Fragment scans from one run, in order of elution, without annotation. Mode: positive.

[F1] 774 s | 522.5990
# ++++ (> 70 %)
522.594
# ++ (10–30 %)
230.937 / 110.093 / 277.152 / 132.982 / 252.886 / 263.102 / 226.962 / 519.356
# + (≤ 10 %)
520.318 / 327.246 / 386.188 / 518.685 / 175.955 / 519.388 / 190.927 / 520.368 / 462.216 / 148.090 / 519.293 / 354.065 / 385.180 / 378.910 / 349.232 / 282.342 / 519.824 / 270.317

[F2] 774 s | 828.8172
# ++++ (> 70 %)
226.953
# +++ (30–70 %)
216.924 / 430.914 / 352.897 / 488.873
# ++ (10–30 %)
158.962 / 336.929 / 488.965 / 353.914 / 397.248 / 221.079 / 362.913 / 353.878 / 469.910 / 599.855 / 286.901 / 489.896 / 676.820 / 188.958 / 387.312 / 748.836 / 200.947 / 472.915 / 277.146 / 420.889 / 362.937 / 631.860 / 311.000

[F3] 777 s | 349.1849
# ++++ (> 70 %)
349.182
# ++ (10–30 %)
150.134 / 216.039 / 147.996 / 218.050 / 179.099 / 164.143 / 287.137
# + (≤ 10 %)
331.163

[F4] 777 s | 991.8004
# ++++ (> 70 %)
226.950
# +++ (30–70 %)
362.923 / 294.938 / 430.915 / 515.880 / 582.892 / 954.767
# ++ (10–30 %)
393.307 / 584.867 / 651.850 / 367.068 / 807.346 / 875.009 / 727.790 / 786.824 / 158.968 / 446.893 / 634.890 / 977.785 / 498.902 / 585.894 / 744.845 / 854.825 / 220.928 / 420.898 / 583.857 / 666.854 / 311.923

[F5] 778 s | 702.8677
# ++++ (> 70 %)
226.950
# ++ (10–30 %)
362.925 / 158.966
# + (≤ 10 %)
294.937 / 363.939 / 430.914 / 227.952 / 566.878 / 200.952 / 381.929 / 378.894

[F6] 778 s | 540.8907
# ++++ (> 70 %)
200.952
# ++ (10–30 %)
158.963 / 446.276 / 266.983 / 135.005 / 327.173 / 473.333 / 181.081 / 202.960 / 397.180 / 287.022 / 226.951 / 282.314 / 201.964 / 269.150
# + (≤ 10 %)
507.299 / 539.258 / 129.990 / 197.931 / 336.917 / 265.966 / 341.153 / 539.336 / 385.219 / 385.965 / 226.287 / 135.097

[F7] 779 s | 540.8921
# ++++ (> 70 %)
200.953
# ++ (10–30 %)
265.963 / 135.005 / 336.936
# + (≤ 10 %)
180.953 / 251.133 / 290.078 / 267.058 / 226.950 / 268.938 / 216.921 / 174.956 / 169.052 / 200.885 / 158.958 / 201.954 / 255.122 / 296.188 / 129.988 / 184.977 / 197.976 / 538.344 / 435.234 / 475.062 / 134.022 / 175.074 / 181.017 / 371.109

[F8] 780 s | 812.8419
# ++++ (> 70 %)
150.128
# +++ (30–70 %)
472.904
# ++ (10–30 %)
608.885 / 226.950 / 362.923 / 540.890 / 295.945 / 137.082 / 270.975 / 152.125 / 404.912 / 676.847 / 379.929 / 541.086 / 220.018 / 439.876 / 810.829 / 336.929 / 406.957 / 326.911 / 537.892 / 134.105 / 187.086 / 268.967 / 200.952 / 621.305 / 787.850 / 788.856

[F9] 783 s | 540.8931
# ++++ (> 70 %)
200.951
# +++ (30–70 %)
226.951
# ++ (10–30 %)
233.225 / 201.960 / 268.973 / 339.149 / 134.995 / 199.988 / 507.285 / 318.994
# + (≤ 10 %)
158.964 / 276.930 / 336.921 / 268.067 / 523.286 / 417.246 / 238.107 / 270.981 / 362.836 / 389.303 / 539.272 / 377.175 / 215.238

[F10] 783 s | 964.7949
# ++++ (> 70 %)
226.951
# +++ (30–70 %)
556.857 / 488.874 / 430.920 / 420.889
# ++ (10–30 %)
362.995 / 352.895 / 676.860 / 490.862 / 362.927 / 552.130 / 625.885 / 624.854 / 760.830 / 158.965 / 626.825 / 489.902 / 557.880 / 692.841 / 472.888 / 566.888 / 857.739 / 496.873 / 244.920 / 692.922 / 705.488 / 216.917 / 420.974

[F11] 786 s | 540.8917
# ++++ (> 70 %)
200.955
# ++ (10–30 %)
158.965 / 226.952
# + (≤ 10 %)
176.057 / 378.921 / 475.319 / 470.325 / 333.125 / 337.169 / 339.182 / 165.922 / 419.132 / 134.999 / 203.022 / 304.145 / 336.930 / 383.136 / 199.029 / 310.926 / 386.689 / 251.139 / 208.943 / 298.927 / 339.153 / 539.329

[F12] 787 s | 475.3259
# ++++ (> 70 %)
475.329
# ++ (10–30 %)
200.951
# + (≤ 10 %)
158.961 / 226.955 / 472.929 / 360.349 / 472.769 / 369.324 / 340.895 / 467.006 / 473.341 / 381.022 / 406.226 / 439.445 / 201.957 / 215.012 / 339.163 / 473.306 / 431.219 / 433.230 / 159.044 / 248.903 / 463.867 / 442.169 / 362.221

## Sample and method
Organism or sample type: Acropora yongei
Acquired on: maXis
Preparation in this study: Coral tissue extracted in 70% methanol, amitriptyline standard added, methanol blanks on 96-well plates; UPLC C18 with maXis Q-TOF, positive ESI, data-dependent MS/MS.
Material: coral tissue extract
Extract: 70% methanol
Method: C18 UPLC, positive ESI, maXis Q-TOF
Data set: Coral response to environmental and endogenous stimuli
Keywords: coral, bleaching, growth, ontogeny
MassIVE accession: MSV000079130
